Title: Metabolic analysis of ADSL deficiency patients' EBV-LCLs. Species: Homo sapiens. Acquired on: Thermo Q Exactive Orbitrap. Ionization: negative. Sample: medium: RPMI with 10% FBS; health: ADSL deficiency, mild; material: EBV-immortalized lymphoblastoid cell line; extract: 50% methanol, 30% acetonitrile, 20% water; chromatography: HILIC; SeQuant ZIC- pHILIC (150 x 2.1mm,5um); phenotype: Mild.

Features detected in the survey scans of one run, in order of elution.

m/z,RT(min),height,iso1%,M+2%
171.848,5.81,1.9e5,-,-
249.782,5.81,7.8e4,-,-
160.849,5.81,6.6e4,-,-
130.087,5.83,6.7e5,-,-
167.852,5.83,4.5e5,-,-
254.882,5.83,3.0e5,-,-
114.936,5.83,1.2e5,-,-
258.783,5.83,5.2e4,-,-
115.040,5.85,4.4e5,-,-
80.012,5.85,3.8e5,-,-
266.741,5.85,8.3e4,-,-
171.078,5.85,6.1e4,-,-
129.092,5.87,6.9e5,-,-
96.978,5.87,3.2e5,-,-
149.046,5.87,2.7e5,-,-
125.900,5.87,1.7e5,-,-
204.913,5.87,7.3e4,-,-
245.103,5.87,5.3e4,-,-
260.129,5.89,8.9e4,-,-
84.991,5.89,5.3e4,-,-
73.030,5.91,5.0e5,-,-
124.116,5.91,7.5e4,-,-
283.119,5.91,5.3e4,-,-
204.088,5.91,4.8e4,-,-
158.851,5.91,4.8e4,-,-
250.037,5.94,1.2e5,-,-
290.037,5.94,5.7e4,-,-
268.740,5.96,8.1e4,-,-
124.135,5.96,7.9e4,-,-
124.107,5.96,7.6e4,-,-
270.079,5.96,6.5e4,-,-
187.098,5.98,2.1e5,-,-
263.183,5.98,5.3e4,-,-
94.993,5.98,5.1e4,-,-
146.966,6.00,3.0e5,-,-
194.940,6.00,6.6e4,-,-
376.044,6.00,5.7e4,-,-
166.023,6.00,4.9e4,-,-
298.087,6.02,3.8e5,-,-
125.900,6.02,2.6e5,-,-
